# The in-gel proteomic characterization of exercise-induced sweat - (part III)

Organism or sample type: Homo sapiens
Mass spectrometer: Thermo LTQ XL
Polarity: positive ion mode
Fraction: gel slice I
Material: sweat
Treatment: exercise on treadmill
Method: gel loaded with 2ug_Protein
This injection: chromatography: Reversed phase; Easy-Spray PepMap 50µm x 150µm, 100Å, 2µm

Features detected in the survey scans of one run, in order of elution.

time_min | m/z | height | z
42.04 | 871.680 | 2.1e4 | -
42.04 | 936.480 | 7.4e3 | -
42.04 | 827.184 | 5.7e3 | -
42.17 | 1627.684 | 2.4e4 | -
42.17 | 997.471 | 1.7e4 | -
42.17 | 945.157 | 8.7e3 | -
42.17 | 968.465 | 7.0e3 | -
42.30 | 913.139 | 5.3e4 | 3
42.30 | 810.426 | 4.1e4 | 3
42.30 | 1627.934 | 3.3e4 | -
42.30 | 977.557 | 2.9e4 | -
42.30 | 1256.594 | 2.7e4 | 1
42.30 | 1173.678 | 2.5e4 | 1
42.30 | 735.840 | 1.9e4 | 2
42.30 | 628.800 | 1.9e4 | -
42.30 | 878.487 | 1.2e4 | -
42.30 | 1012.475 | 1.1e4 | -
42.58 | 809.179 | 5.0e4 | -
42.58 | 360.026 | 1.5e4 | -
42.58 | 960.017 | 1.1e4 | -
42.58 | 794.405 | 1.1e4 | -
42.58 | 1040.511 | 1.1e4 | -
42.58 | 694.344 | 6.6e3 | -
42.58 | 973.473 | 6.1e3 | -
42.58 | 761.998 | 5.5e3 | -
42.86 | 842.132 | 5.2e4 | -
42.86 | 1129.500 | 3.6e4 | 3
42.86 | 841.630 | 2.7e4 | -
42.86 | 842.381 | 2.6e4 | -
42.86 | 1075.489 | 2.2e4 | -
42.86 | 1433.707 | 1.0e4 | -
43.01 | 904.661 | 4.5e4 | 1
43.01 | 1536.397 | 2.8e4 | -
43.01 | 1130.825 | 2.7e4 | 1
43.01 | 1131.074 | 2.5e4 | -
43.01 | 372.099 | 6.5e3 | -
43.15 | 968.140 | 1.9e4 | 3
43.15 | 816.427 | 1.2e4 | -
43.15 | 1537.154 | 9.2e3 | -
43.15 | 1142.492 | 9.1e3 | -
43.15 | 767.897 | 9.0e3 | -
43.15 | 584.800 | 8.2e3 | -
43.15 | 940.828 | 7.0e3 | -
43.15 | 373.079 | 5.7e3 | -
43.15 | 903.179 | 5.1e3 | -
43.29 | 1700.965 | 1.3e4 | -
43.29 | 1127.172 | 1.1e4 | -
43.29 | 1705.225 | 8.3e3 | -
43.43 | 820.041 | 8.1e3 | -
43.43 | 432.884 | 6.1e3 | -
43.56 | 973.470 | 7.4e3 | 3
43.69 | 1123.824 | 4.0e4 | -
43.69 | 1131.327 | 2.4e4 | -
43.69 | 1172.261 | 2.2e4 | -
43.69 | 898.259 | 2.1e4 | -
43.69 | 994.659 | 8.2e3 | -
43.69 | 669.329 | 7.8e3 | -
43.69 | 776.432 | 5.8e3 | -
43.82 | 904.863 | 4.6e4 | -
43.82 | 904.666 | 2.6e4 | -
43.82 | 904.465 | 2.5e4 | -
43.82 | 962.258 | 1.5e4 | -
43.82 | 1126.575 | 1.3e4 | -
43.82 | 819.843 | 7.6e3 | -
43.82 | 505.102 | 7.4e3 | -
43.95 | 944.824 | 1.5e4 | -
43.95 | 768.401 | 6.4e3 | -
43.95 | 369.121 | 6.3e3 | -
44.24 | 1196.603 | 3.6e4 | 1
44.24 | 1115.578 | 3.5e4 | -
44.24 | 797.701 | 2.3e4 | -
44.24 | 1202.605 | 1.6e4 | -
44.24 | 1394.968 | 1.4e4 | -
44.24 | 1146.839 | 1.3e4 | 2
44.37 | 902.863 | 3.5e4 | -
44.37 | 926.981 | 1.8e4 | -
44.37 | 1039.805 | 1.1e4 | -
44.37 | 1016.539 | 1.0e4 | 1
44.37 | 708.620 | 8.4e3 | -
44.51 | 1110.775 | 3.5e4 | -
44.51 | 1128.076 | 3.0e4 | -
44.51 | 708.870 | 2.5e4 | -
44.51 | 797.557 | 2.4e4 | -
44.51 | 797.415 | 2.1e4 | -
44.51 | 1395.221 | 2.0e4 | -
44.51 | 1115.331 | 1.6e4 | -
44.51 | 945.158 | 1.5e4 | -
44.51 | 946.488 | 1.2e4 | -
44.51 | 873.974 | 1.0e4 | -
44.51 | 939.986 | 7.7e3 | -
44.65 | 1115.080 | 1.2e4 | -
44.65 | 945.492 | 9.4e3 | -
44.65 | 936.475 | 7.8e3 | 3
44.79 | 1107.776 | 5.7e4 | -
44.79 | 779.366 | 5.2e4 | 1
44.79 | 920.311 | 4.6e4 | -
44.79 | 937.153 | 4.3e4 | -
44.79 | 1067.817 | 3.6e4 | -
44.79 | 795.415 | 3.5e4 | -
44.79 | 991.517 | 3.5e4 | 1
44.79 | 931.483 | 3.4e4 | 1
44.79 | 1139.588 | 3.3e4 | -
44.79 | 1068.067 | 3.2e4 | -
44.79 | 1117.178 | 2.9e4 | -
44.79 | 1171.616 | 2.3e4 | -
44.79 | 924.144 | 2.1e4 | -
44.79 | 1177.583 | 1.9e4 | -
44.79 | 1144.910 | 1.6e4 | -
44.79 | 711.338 | 1.5e4 | -
44.79 | 887.206 | 1.3e4 | -
44.79 | 934.143 | 1.0e4 | -
44.79 | 551.255 | 9.2e3 | -
44.79 | 390.187 | 9.0e3 | -
44.79 | 932.649 | 7.8e3 | 3
44.92 | 1111.334 | 5.6e4 | -
44.92 | 1008.541 | 5.5e4 | 2
44.92 | 1116.978 | 5.3e4 | -
44.92 | 1109.575 | 5.3e4 | -
44.92 | 1036.058 | 4.4e4 | -
44.92 | 931.316 | 4.2e4 | -
44.92 | 795.130 | 4.0e4 | -
44.92 | 926.147 | 3.7e4 | -
44.92 | 1142.592 | 3.6e4 | 2
44.92 | 1001.248 | 3.5e4 | -
44.92 | 795.271 | 3.0e4 | -
44.92 | 1004.042 | 2.8e4 | -
44.92 | 922.312 | 2.7e4 | -
44.92 | 920.144 | 2.5e4 | 3
44.92 | 920.643 | 2.4e4 | -
44.92 | 914.677 | 2.2e4 | -
44.92 | 973.227 | 2.0e4 | -
44.92 | 1144.096 | 2.0e4 | -
44.92 | 560.784 | 1.9e4 | 2
44.92 | 917.968 | 1.7e4 | -
44.92 | 886.954 | 1.7e4 | -
44.92 | 1120.560 | 1.6e4 | -
44.92 | 972.979 | 1.6e4 | -
44.92 | 1004.293 | 1.5e4 | -
44.92 | 1106.575 | 1.4e4 | -
44.92 | 1170.581 | 1.3e4 | -
44.92 | 439.720 | 1.3e4 | -
44.92 | 496.262 | 1.2e4 | -
44.92 | 836.494 | 1.1e4 | -
44.92 | 589.294 | 1.0e4 | -
44.92 | 1001.751 | 9.3e3 | -
44.92 | 1040.055 | 8.9e3 | -
44.92 | 418.994 | 8.1e3 | -
44.92 | 802.463 | 7.0e3 | -
44.92 | 372.099 | 5.9e3 | -
45.05 | 1102.827 | 6.0e4 | -
45.05 | 1096.834 | 4.5e4 | -
45.05 | 1052.533 | 3.9e4 | 1
45.05 | 687.357 | 3.9e4 | -
45.05 | 889.473 | 3.9e4 | -
45.05 | 1103.163 | 3.4e4 | -
45.05 | 1106.831 | 3.0e4 | 3
45.05 | 1270.641 | 3.0e4 | -
45.05 | 1084.586 | 2.7e4 | 1
45.05 | 1124.574 | 2.7e4 | -
45.05 | 1109.373 | 2.7e4 | -
45.05 | 1109.175 | 2.2e4 | -
45.05 | 921.812 | 2.0e4 | 3
45.05 | 1068.316 | 1.6e4 | -
45.05 | 1171.867 | 1.5e4 | -
45.05 | 1391.972 | 1.0e4 | -
45.19 | 689.380 | 1.3e4 | -
45.32 | 1371.651 | 3.7e4 | 2
45.32 | 914.772 | 2.3e4 | 3
45.32 | 430.887 | 7.6e3 | -
45.47 | 1164.505 | 2.1e4 | -
45.47 | 962.057 | 1.1e4 | -
45.47 | 1172.111 | 1.0e4 | -
45.47 | 1144.572 | 1.0e4 | -
45.47 | 708.620 | 1.0e4 | 2
45.47 | 920.809 | 9.0e3 | -
45.59 | 1114.180 | 5.0e4 | -
45.59 | 867.952 | 4.4e4 | -
45.59 | 1143.591 | 4.2e4 | -
45.59 | 928.817 | 3.8e4 | -
45.59 | 795.557 | 3.6e4 | -
45.59 | 867.449 | 2.3e4 | -
45.59 | 928.984 | 2.0e4 | -
45.59 | 795.701 | 2.0e4 | -
45.59 | 1596.612 | 1.7e4 | -
45.59 | 1067.556 | 1.6e4 | -
45.59 | 1106.825 | 1.4e4 | -
45.59 | 1114.581 | 1.2e4 | -
45.59 | 1067.953 | 1.1e4 | -
45.59 | 1112.083 | 9.2e3 | -
45.59 | 949.490 | 6.9e3 | -
45.59 | 831.426 | 6.7e3 | -
45.59 | 802.743 | 5.5e3 | -
45.73 | 797.844 | 1.1e4 | -
45.73 | 1154.495 | 8.6e3 | -
45.73 | 984.668 | 6.1e3 | -
45.73 | 1201.367 | 6.1e3 | -
45.86 | 946.989 | 1.4e4 | -
45.86 | 898.259 | 8.4e3 | -
45.86 | 914.875 | 7.5e3 | -
46.00 | 899.860 | 1.2e4 | -
